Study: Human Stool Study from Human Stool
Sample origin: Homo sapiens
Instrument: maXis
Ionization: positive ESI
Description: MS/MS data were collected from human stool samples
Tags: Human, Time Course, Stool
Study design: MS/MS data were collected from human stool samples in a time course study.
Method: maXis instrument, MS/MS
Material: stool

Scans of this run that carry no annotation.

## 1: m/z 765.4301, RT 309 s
big peaks (>50%) at m/z 765.4191.
mid-size peaks (10-50%) at m/z 133.0876, 762.4080, 762.9138, 763.4161.
small peaks (<10%) at m/z 120.0827, 137.0612, 155.0707, 173.0789, 177.1126, 199.0982, 221.1382, 263.1505, 305.1539, 321.1845, 331.1734, 349.1867, 393.2098, 437.2336, 481.2613, 525.2851, 526.2948.

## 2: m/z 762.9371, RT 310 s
big peaks (>50%) at m/z 133.0881, 437.2347.
mid-size peaks (10-50%) at m/z 99.0455, 131.0700, 141.0559, 155.0701, 173.0785, 175.0954, 177.1128, 244.1270, 261.1307, 283.1732, 305.1517, 349.1837, 350.1369, 393.2101, 419.2238, 459.2784, 481.2630, 507.2818, 525.2930, 569.3098.

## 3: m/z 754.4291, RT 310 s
big peaks (>50%) at m/z 133.0878, 177.1130, 481.2646.
mid-size peaks (10-50%) at m/z 111.0447, 137.0603, 155.0724, 156.0759, 157.0812, 199.0952, 217.1048, 221.1395, 261.1327, 305.1615, 331.1754, 349.1808, 375.1981, 393.2089, 434.2667, 437.2352, 482.2640, 556.2637, 613.3373.

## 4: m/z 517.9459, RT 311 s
big peaks (>50%) at m/z 437.2388, 517.9472.
mid-size peaks (10-50%) at m/z 122.0736, 133.0859, 165.0515, 196.0748, 196.1053, 211.1435, 233.0669, 243.1470, 251.0800, 261.1266, 299.1317, 321.1161, 349.1796, 382.1946, 393.2101, 394.2141, 481.2639, 515.2787, 515.9358, 516.2670.

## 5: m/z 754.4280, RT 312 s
big peaks (>50%) at m/z 133.0862, 155.0697.
mid-size peaks (10-50%) at m/z 107.0505, 137.0598, 159.0877, 177.1121, 191.0924, 210.1101, 217.1101, 229.1620, 286.1075, 327.2029, 349.1785, 393.2067, 397.1358, 437.2301, 481.2683, 525.2883, 528.1649, 569.3083, 613.3359, 751.3948.

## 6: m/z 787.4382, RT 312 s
big peaks (>50%) at m/z 787.4315.
mid-size peaks (10-50%) at m/z 133.0867, 525.2892, 784.4166.
small peaks (<10%) at m/z 111.0433, 137.0559, 141.0482, 155.0726, 177.1135, 191.0938, 243.1226, 263.1365, 305.1654, 331.1754, 349.1818, 371.2243, 393.2139, 419.2251, 481.2543, 482.2666, 784.9256, 785.4372.

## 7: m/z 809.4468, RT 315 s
big peaks (>50%) at m/z 809.4434.
mid-size peaks (10-50%) at m/z 133.0879, 177.1131, 525.2806, 806.4359, 806.9346.
small peaks (<10%) at m/z 109.0340, 120.0812, 129.1006, 155.0718, 157.0933, 173.0808, 199.0956, 199.1202, 305.1506, 345.1485, 349.1833, 393.2066, 481.2591, 613.3530, 807.4399, 807.9346.

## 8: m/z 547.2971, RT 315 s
big peaks (>50%) at m/z 481.2688, 545.6278.
mid-size peaks (10-50%) at m/z 111.0438, 133.0871, 155.0682, 159.0735, 177.1140, 199.0978, 233.0748, 236.1571, 249.0455, 261.1289, 287.1484, 305.1549, 332.1396, 349.1803, 393.2077, 437.2346, 525.2797, 526.3002, 545.2881, 547.2935.

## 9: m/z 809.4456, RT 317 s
big peaks (>50%) at m/z 809.4440.
mid-size peaks (10-50%) at m/z 133.0862, 155.0704, 177.1151, 806.4299, 806.9424, 807.4324.
small peaks (<10%) at m/z 111.0460, 157.0849, 175.1017, 221.1396, 228.1244, 233.1669, 243.1207, 244.1009, 245.1340, 305.1560, 349.1847, 481.2608, 525.2828, 613.3418, 807.9415.

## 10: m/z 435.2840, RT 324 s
big peaks (>50%) at m/z 123.0561.
mid-size peaks (10-50%) at m/z 106.0288, 124.0394, 124.0621, 125.0985, 127.0526, 135.1210, 137.0497, 162.0920, 177.0571, 181.0461, 204.0377, 205.0369, 222.1175, 294.2176, 302.1099, 309.1845, 327.1717, 333.0149, 397.1686, 405.1172, 417.1680.

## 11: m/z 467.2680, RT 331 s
big peaks (>50%) at m/z 122.0719, 467.2667.
mid-size peaks (10-50%) at m/z 123.0783, 139.0991, 167.0885, 301.1826.
small peaks (<10%) at m/z 117.0314, 126.0942, 127.0424, 149.1330, 155.0742, 183.1086, 233.1545, 272.1711, 283.1710, 331.1384, 331.2144, 343.1606, 422.2429, 437.2627, 464.2800, 464.3449.

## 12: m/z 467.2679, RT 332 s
big peaks (>50%) at m/z 122.0713, 467.2682.
mid-size peaks (10-50%) at m/z 121.0848, 123.0799, 126.0894, 139.0959, 155.0887, 160.0802, 189.1677, 198.1506, 213.1658, 283.1718, 286.1198, 301.1815, 310.1392, 343.1526, 436.1747, 452.2215.
small peaks (<10%) at m/z 187.1069, 259.1308, 286.1812, 329.2094.

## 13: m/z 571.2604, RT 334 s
big peaks (>50%) at m/z 155.0716.
mid-size peaks (10-50%) at m/z 105.0729, 109.0359, 120.0808, 136.0739, 168.1437, 210.1113, 211.1181, 239.1060, 261.1623, 263.1445, 287.1505, 314.1541, 324.7167, 331.1238, 380.6563, 453.2113, 458.2099, 469.1357, 476.4372, 555.1143, 569.3985.

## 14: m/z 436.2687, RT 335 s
big peaks (>50%) at m/z 124.0392.
mid-size peaks (10-50%) at m/z 123.0569, 125.0953, 130.0667, 136.0739, 155.0725, 157.1089, 163.1139, 166.0858, 225.0884, 225.2238, 264.0593, 331.1577, 388.1935, 417.1938.
small peaks (<10%) at m/z 104.1418, 125.0442, 193.9674, 195.1132, 205.1556, 226.1038, 343.6907.

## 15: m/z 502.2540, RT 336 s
big peaks (>50%) at m/z 345.1425, 346.1510.
mid-size peaks (10-50%) at m/z 136.0716, 205.0408, 213.1011, 217.1125, 251.1804, 271.1091, 273.1250, 291.1693, 301.1133, 307.1458, 331.1261, 333.1378, 347.1525, 358.1977, 361.1474, 377.1465, 410.2120, 468.2579, 471.2334, 500.1884.

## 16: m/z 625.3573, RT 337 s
big peaks (>50%) at m/z 468.2462, 622.0295.
mid-size peaks (10-50%) at m/z 301.1534, 343.1634, 344.1712, 345.1812, 469.2511, 540.0013, 593.3371, 594.3346, 623.0316.
small peaks (<10%) at m/z 122.0745, 302.1511, 303.1718, 466.2341, 468.2983, 470.2478, 477.9846, 484.2416, 499.2580, 541.0106, 595.3408.

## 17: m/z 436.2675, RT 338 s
big peaks (>50%) at m/z 124.0391.
mid-size peaks (10-50%) at m/z 112.0935, 123.0549, 125.0419, 125.0981, 156.0740, 164.0695, 166.0806, 177.0540, 200.1111, 207.1216, 215.1086, 249.1047, 257.0963, 257.1250, 283.1525, 285.1636, 286.0283, 286.1057, 288.0199, 324.1864, 345.1808.

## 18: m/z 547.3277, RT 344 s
big peaks (>50%) at m/z 297.1598, 298.1669, 422.2438, 547.3286.
mid-size peaks (10-50%) at m/z 271.1466, 272.1512, 299.1720, 420.2309, 423.2478.
small peaks (<10%) at m/z 126.0926, 177.0574, 180.1007, 225.1355, 229.1503, 273.1490, 287.1259, 291.1710, 298.2156, 300.1729, 422.2999, 424.2503, 545.3270.

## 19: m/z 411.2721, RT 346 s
big peaks (>50%) at m/z 411.2724.
mid-size peaks (10-50%) at m/z 207.1256, 351.2520.
small peaks (<10%) at m/z 91.0572, 116.0679, 123.0813, 139.1097, 155.0206, 205.0639, 218.0815, 220.1381, 225.1196, 246.0220, 267.1837, 282.1129, 287.1406, 293.1132, 311.1765, 323.0891, 343.1752, 393.2595, 394.2248.

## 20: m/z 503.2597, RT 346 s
big peaks (>50%) at m/z 503.2596.
mid-size peaks (10-50%) at m/z 98.9781, 133.0663, 138.1268, 152.1053, 177.0643, 201.1211, 207.1342, 213.1216, 221.1409, 230.1247, 256.1446, 257.1700, 282.1404, 289.1820, 346.1502, 361.1791, 377.2002, 412.1850, 422.1847, 426.9028, 451.1065.

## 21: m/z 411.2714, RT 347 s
big peaks (>50%) at m/z 411.2709.
mid-size peaks (10-50%) at m/z 117.0701, 188.0884, 191.0770, 351.2426, 393.1019.
small peaks (<10%) at m/z 126.0874, 140.0725, 146.0564, 159.0934, 159.1285, 169.0929, 203.1189, 231.1480, 271.1151, 280.1106, 331.2396, 348.1332, 369.0953, 387.7708, 393.2483, 409.2482.

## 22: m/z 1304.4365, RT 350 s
big peaks (>50%) at m/z 438.2325, 729.3940.
mid-size peaks (10-50%) at m/z 155.0728, 167.1222, 173.0807, 195.1116, 205.1097, 226.1150, 302.1527, 331.1726, 401.2190, 517.2755, 535.2891, 575.2950, 614.3303, 632.3364, 633.3320, 730.3913, 731.4115, 850.4469, 851.4550, 937.9945.

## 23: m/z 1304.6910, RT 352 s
big peaks (>50%) at m/z 535.2880, 729.3906, 730.3929.
mid-size peaks (10-50%) at m/z 155.0707, 167.1209, 173.0780, 195.1126, 212.1030, 226.1202, 274.1565, 361.2191, 420.2257, 438.2324, 536.2926, 614.3297, 632.3353, 633.3406, 732.3801, 779.4283, 850.4398, 851.4555, 1024.5253.

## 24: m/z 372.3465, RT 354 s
big peaks (>50%) at m/z 372.3452.
mid-size peaks (10-50%) at m/z 183.0895, 184.0635, 196.1160, 200.2002, 202.2153, 212.1764, 225.1670, 235.0873, 303.6811, 307.0852.
small peaks (<10%) at m/z 97.0672, 137.0448, 138.0924, 159.0969, 161.0978, 203.1255, 230.1667, 278.1079, 298.7203, 324.1400, 367.0815.

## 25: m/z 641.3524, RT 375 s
big peaks (>50%) at m/z 291.1685.
mid-size peaks (10-50%) at m/z 112.1103, 150.0908, 166.0826, 168.0994, 203.1253, 210.1107, 211.1149, 273.1568, 275.1740, 276.1967, 292.1704, 293.1888, 303.1322, 303.1668, 304.1609, 317.1581, 335.1988, 353.1962, 484.2448, 486.2091, 535.2221.

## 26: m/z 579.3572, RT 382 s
big peaks (>50%) at m/z 122.0716, 124.0872, 149.0826, 561.3439.
mid-size peaks (10-50%) at m/z 110.0723, 123.0792, 154.0416, 167.0920, 168.0948, 221.1398, 253.1145, 265.1022, 279.2290, 281.0996, 282.1074, 283.1206, 284.1237, 559.3293, 562.3478, 579.3564.
small peaks (<10%) at m/z 133.0839, 187.1111.

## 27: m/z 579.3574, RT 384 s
big peaks (>50%) at m/z 122.0724, 149.0823, 167.0924.
mid-size peaks (10-50%) at m/z 110.0729, 123.0793, 124.0875, 139.0979, 144.0486, 150.0869, 154.0424, 221.1394, 265.1109, 279.2318, 281.1061, 283.1218, 561.3423, 562.3500, 579.3541.
small peaks (<10%) at m/z 115.0219, 168.0951, 253.1104, 284.1223.

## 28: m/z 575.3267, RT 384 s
big peaks (>50%) at m/z 110.0718, 122.0719, 123.0796, 124.0880, 149.0823.
mid-size peaks (10-50%) at m/z 115.0203, 133.0956, 137.0821, 167.0928, 189.1121, 249.1379, 253.1134, 254.1183, 265.1139, 275.1130, 281.1057, 282.1152, 283.1223, 400.2995, 559.3540, 561.3475, 575.3234.

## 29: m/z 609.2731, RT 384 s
big peaks (>50%) at m/z 166.0870, 609.2762.
mid-size peaks (10-50%) at m/z 108.0822, 122.0704, 148.0744, 150.0902, 155.0732, 167.0948, 168.1015, 221.1389, 237.1181, 247.1013, 253.1174, 265.1134, 273.1616, 275.1711, 291.1708, 292.1756, 293.1834, 369.1335, 537.2484, 593.3354.

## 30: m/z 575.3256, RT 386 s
big peaks (>50%) at m/z 122.0716, 123.0796, 124.0873, 149.0827, 167.0943, 561.3494.
mid-size peaks (10-50%) at m/z 110.0727, 115.0211, 137.0871, 144.0469, 154.0428, 212.0743, 221.1399, 249.1352, 253.1106, 254.1194, 265.1099, 279.2284, 281.1035, 282.1133, 283.1237, 575.3192.

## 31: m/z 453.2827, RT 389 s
big peaks (>50%) at m/z 453.2811.
mid-size peaks (10-50%) at m/z 105.0731, 120.0801, 121.1003, 144.0814, 157.0629, 161.1291, 194.0895, 220.1725, 227.0653, 228.0775, 305.2285, 306.1245, 345.1849, 349.2338, 351.2505, 357.2669, 375.2497, 393.2582, 419.2874, 451.1144, 451.2659.

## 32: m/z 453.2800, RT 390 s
big peaks (>50%) at m/z 453.2805.
mid-size peaks (10-50%) at m/z 157.0641, 185.1314, 186.1334, 210.1078, 259.0637, 345.1767, 346.1783, 351.2480, 352.2545, 375.2514, 376.3136, 393.2611, 451.2644.
small peaks (<10%) at m/z 97.0986, 133.1048, 175.9445, 178.0840, 199.0740, 262.1024, 327.2289, 343.1630.

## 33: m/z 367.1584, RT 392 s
big peaks (>50%) at m/z 177.0538.
mid-size peaks (10-50%) at m/z 91.0517, 117.0365, 117.0667, 132.0112, 145.0263, 147.1176, 149.0611, 161.0620, 165.0755, 166.0858, 179.0960, 182.0421, 184.9852, 194.0466, 204.1651, 212.2662, 217.1593, 262.1602, 285.1091, 308.1636, 322.1815.

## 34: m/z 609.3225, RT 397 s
big peaks (>50%) at m/z 168.0999, 253.1116, 275.1720, 281.1086, 293.1841, 314.0847, 484.2451, 609.3179.
mid-size peaks (10-50%) at m/z 150.0928, 166.0836, 169.1078, 180.1048, 265.1177, 273.1577, 315.0948, 316.0797, 317.1563, 363.8400, 381.1797, 457.2739, 465.2613, 591.2834.

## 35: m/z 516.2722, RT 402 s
big peaks (>50%) at m/z 345.1440, 346.1526, 359.1596, 484.2426.
mid-size peaks (10-50%) at m/z 55.9023, 152.1040, 160.0703, 160.9694, 177.0561, 215.1782, 254.2248, 273.1241, 283.1466, 309.1385, 331.2398, 347.1550, 360.1604, 381.1281, 389.2050, 432.2175, 470.2180, 485.2500.

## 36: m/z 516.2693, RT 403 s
big peaks (>50%) at m/z 345.1442, 359.1589, 484.2437.
mid-size peaks (10-50%) at m/z 123.0769, 152.1063, 177.0528, 182.0811, 255.1040, 288.1421, 313.0978, 346.1486, 347.1553, 360.1642, 381.1141, 437.3100, 469.2247, 485.2541.
small peaks (<10%) at m/z 159.1186, 313.0603, 343.1776, 361.1734, 391.1876.

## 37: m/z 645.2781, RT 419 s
big peaks (>50%) at m/z 123.0801, 124.0874, 645.2784.
mid-size peaks (10-50%) at m/z 110.0717, 147.0463, 155.0698, 177.0531, 180.1037, 223.0959, 253.1113, 265.1096, 266.1117, 281.0998, 282.1139, 283.1229, 299.1540, 314.0829, 341.1616, 370.0429, 521.3116, 599.2703, 600.2654.

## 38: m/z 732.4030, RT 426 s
big peaks (>50%) at m/z 732.4073.
mid-size peaks (10-50%) at m/z 146.0596, 155.0681, 222.1871, 223.1821, 250.1797, 395.2273, 466.2093, 472.2120, 521.2755, 596.3560, 597.3525.
small peaks (<10%) at m/z 161.1383, 211.0950, 298.1574, 345.1624, 398.2068, 421.1916, 424.1535, 427.9177, 437.2346, 729.3073.

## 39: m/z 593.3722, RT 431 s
big peaks (>50%) at m/z 122.0718, 123.0792, 149.0816, 167.0924.
mid-size peaks (10-50%) at m/z 124.0871, 139.0993, 151.0422, 154.0463, 221.1419, 253.1081, 282.1115, 283.1272, 284.1261, 293.2492, 344.1887, 345.1783, 470.2657, 575.3649, 576.3620, 577.3605, 591.3607, 593.3749.

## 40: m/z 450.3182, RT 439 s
big peaks (>50%) at m/z 337.0250.
mid-size peaks (10-50%) at m/z 121.1019, 126.0987, 147.1154, 149.1356, 159.1158, 161.1305, 163.0151, 175.1480, 189.1295, 201.1623, 211.1510, 213.1690, 271.2090, 294.2405, 321.2546, 338.0331, 339.2656, 393.0884, 399.3239, 414.3029, 415.3083.

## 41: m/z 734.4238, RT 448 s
big peaks (>50%) at m/z 734.4218.
mid-size peaks (10-50%) at m/z 87.0043, 108.0274, 120.0814, 141.0552, 155.0721, 227.1024, 256.0935, 267.1854, 279.1441, 321.1605, 337.9111, 341.1365, 342.1429, 366.2289, 395.2552, 410.1935, 421.1903, 437.1815, 449.1886, 466.2104, 609.3507.

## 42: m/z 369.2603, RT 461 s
big peaks (>50%) at m/z 145.0289, 177.0537.
mid-size peaks (10-50%) at m/z 117.0356, 137.0620, 146.0297, 149.0583, 151.0748, 161.0604, 178.0545, 213.0632, 253.0807, 369.2585.
small peaks (<10%) at m/z 70.8902, 143.0903, 169.0447, 193.0603, 211.0717, 216.9308, 219.0661, 226.9931, 259.0922, 285.1085.

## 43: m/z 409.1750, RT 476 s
big peaks (>50%) at m/z 309.2596, 409.1735.
mid-size peaks (10-50%) at m/z 105.0717, 110.0992, 137.0915, 145.1024, 155.0752, 171.1183, 187.1461, 213.1609, 215.1776, 233.1483, 255.2102, 310.2640, 337.2522, 347.2177, 348.2107, 355.2637, 373.2769, 374.2710, 407.2328, 407.2852.

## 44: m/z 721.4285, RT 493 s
big peaks (>50%) at m/z 437.1930.
mid-size peaks (10-50%) at m/z 177.0545, 438.1963.
small peaks (<10%) at m/z 145.0282, 439.1972.

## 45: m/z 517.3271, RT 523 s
big peaks (>50%) at m/z 139.0487, 184.0728.
mid-size peaks (10-50%) at m/z 109.1065, 133.0648, 140.0568, 155.0658, 156.0713, 171.1184, 185.1151, 190.1713, 194.0565, 197.1557, 201.1135, 205.1562, 248.0588, 252.2874, 263.1363, 375.6775, 383.1656, 457.3047, 515.3240, 515.3729.

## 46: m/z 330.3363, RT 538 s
big peaks (>50%) at m/z 330.3350.
mid-size peaks (10-50%) at m/z 96.0868, 107.0516, 110.1047, 119.0863, 120.0854, 131.0504, 131.0846, 136.1206, 137.0961, 147.0794, 157.1018, 179.1070, 193.1078, 215.1073, 217.8195, 227.1136, 241.1579, 243.1375, 249.1587, 250.0799, 312.3454.

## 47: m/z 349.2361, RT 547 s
big peaks (>50%) at m/z 349.2344.
mid-size peaks (10-50%) at m/z 95.0893, 149.1066, 191.0679, 209.0807.
small peaks (<10%) at m/z 123.0577, 143.0847, 151.0763, 165.0883, 167.0710, 191.1430, 192.1068, 203.0691, 215.1197, 221.0826, 245.1496, 249.1519, 265.1525, 267.1625, 303.2681, 329.6894, 331.3879.

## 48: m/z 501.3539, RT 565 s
big peaks (>50%) at m/z 501.3538.
small peaks (<10%) at m/z 106.9619, 123.1121, 136.9332, 156.9968, 184.0071, 186.0781, 188.1166, 201.1665, 223.0852, 230.7371, 232.1523, 275.0865, 302.0760, 308.7421, 337.2720, 338.1268, 408.4280, 415.3242, 445.2519, 469.3545, 499.3724.

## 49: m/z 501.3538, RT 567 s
big peaks (>50%) at m/z 501.3555.
small peaks (<10%) at m/z 109.1002, 111.0459, 117.9923, 126.0985, 163.1479, 178.0972, 184.0689, 187.1483, 325.2045, 327.2431, 327.2719, 341.1270, 347.1812, 357.7012, 384.1233, 402.3647, 443.2553, 445.2706, 485.3275, 499.3243, 499.3694.

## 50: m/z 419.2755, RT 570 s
big peaks (>50%) at m/z 419.2758.
mid-size peaks (10-50%) at m/z 93.0711, 141.0623, 141.1072, 143.0880, 148.1199, 168.0642, 177.0878, 187.1500, 191.1089, 193.1903, 201.1671, 205.1591, 240.1706, 305.1576, 306.1839, 317.2493, 345.1982, 353.2079, 359.2601, 385.2111, 417.2616.

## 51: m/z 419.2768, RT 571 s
big peaks (>50%) at m/z 419.2739.
mid-size peaks (10-50%) at m/z 137.0587, 191.1058.
small peaks (<10%) at m/z 97.1005, 136.9309, 138.0637, 147.1188, 157.1063, 161.1349, 163.0793, 165.0895, 170.9186, 177.0884, 197.1290, 200.1170, 203.1795, 244.0802, 317.2479, 328.1837, 381.3198, 417.1877, 417.2643.

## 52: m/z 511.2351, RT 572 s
big peaks (>50%) at m/z 511.2343.
mid-size peaks (10-50%) at m/z 452.2204.
small peaks (<10%) at m/z 121.0989, 123.1121, 136.0090, 165.0904, 166.0910, 184.0723, 249.1854, 271.0366, 272.1143, 327.2877, 393.2038, 407.2235, 413.2954, 427.2306, 451.1989, 452.0188, 453.2228, 493.2067, 497.3047, 509.3170.

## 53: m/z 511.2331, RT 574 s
big peaks (>50%) at m/z 511.2331.
mid-size peaks (10-50%) at m/z 184.0733, 452.2224.
small peaks (<10%) at m/z 81.0025, 97.0711, 104.1093, 110.0719, 128.1042, 133.1050, 147.1128, 149.1319, 165.0933, 170.1516, 184.1028, 203.1397, 233.1873, 249.1306, 275.2018, 407.3280, 453.2155, 475.2488, 509.3151.

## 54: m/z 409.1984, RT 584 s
big peaks (>50%) at m/z 409.1978.
mid-size peaks (10-50%) at m/z 135.1176, 147.1142, 149.0957, 150.0810, 151.0053, 151.0771, 153.0591, 155.0676, 163.1478, 173.1344, 185.1285, 197.0785, 231.0964, 257.0815, 258.0917, 267.0651, 284.2407, 304.0309, 370.2491, 389.2506, 390.2717.

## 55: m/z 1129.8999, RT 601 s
big peaks (>50%) at m/z 359.2952.
mid-size peaks (10-50%) at m/z 341.2833, 360.2969.
small peaks (<10%) at m/z 135.1175, 149.1333, 151.1487, 163.1481, 169.1221, 177.1644, 191.1789, 195.1384, 209.1542, 223.1693, 231.2104, 237.1846, 245.2259, 249.1860, 263.1999, 277.2173, 323.2734, 342.2877, 361.3014.

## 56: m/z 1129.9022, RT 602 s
big peaks (>50%) at m/z 359.2948.
mid-size peaks (10-50%) at m/z 341.2832, 360.2982.
small peaks (<10%) at m/z 135.1166, 149.1337, 163.1474, 169.1227, 177.1634, 191.1795, 195.1382, 209.1531, 223.1690, 237.1857, 245.2265, 249.1841, 263.1991, 277.2155, 323.2729, 342.2874, 361.2999, 735.5991.

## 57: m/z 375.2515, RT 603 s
big peaks (>50%) at m/z 375.2501.
mid-size peaks (10-50%) at m/z 119.0876, 159.1158, 335.1902.
small peaks (<10%) at m/z 85.1017, 97.0243, 103.0414, 139.0466, 148.0114, 149.1339, 161.0982, 185.0262, 191.1461, 210.1434, 257.2009, 271.1320, 323.2705, 327.1755, 332.2176, 343.2825, 347.3345, 353.1998.

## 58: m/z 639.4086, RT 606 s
big peaks (>50%) at m/z 639.4098.
mid-size peaks (10-50%) at m/z 307.2223, 308.2245, 319.2234, 363.2153.
small peaks (<10%) at m/z 195.1378, 292.2325, 301.1400, 302.1397, 309.2370, 311.2574, 327.2340, 341.2067, 343.2151, 349.2375, 351.2490, 352.2513, 359.2902, 365.1419, 365.2214, 602.3982, 637.4216.

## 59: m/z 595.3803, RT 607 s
big peaks (>50%) at m/z 319.2244, 595.3818.
mid-size peaks (10-50%) at m/z 301.1417, 320.2230.
small peaks (<10%) at m/z 158.0923, 159.1212, 227.1361, 279.2336, 297.2524, 300.1401, 301.2110, 302.1472, 307.2239, 315.1956, 317.2068, 321.1847, 327.2221, 335.1936, 349.0962, 353.1967, 371.2029, 504.3426.

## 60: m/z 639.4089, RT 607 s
big peaks (>50%) at m/z 639.4099.
mid-size peaks (10-50%) at m/z 307.2227, 319.2249, 343.2241, 363.2116.
small peaks (<10%) at m/z 135.1159, 153.1283, 277.1678, 308.2257, 309.1024, 309.1898, 309.2411, 327.2285, 340.1993, 341.2038, 345.2346, 351.2484, 352.2514, 361.2616, 364.2147, 586.1375, 637.3647.
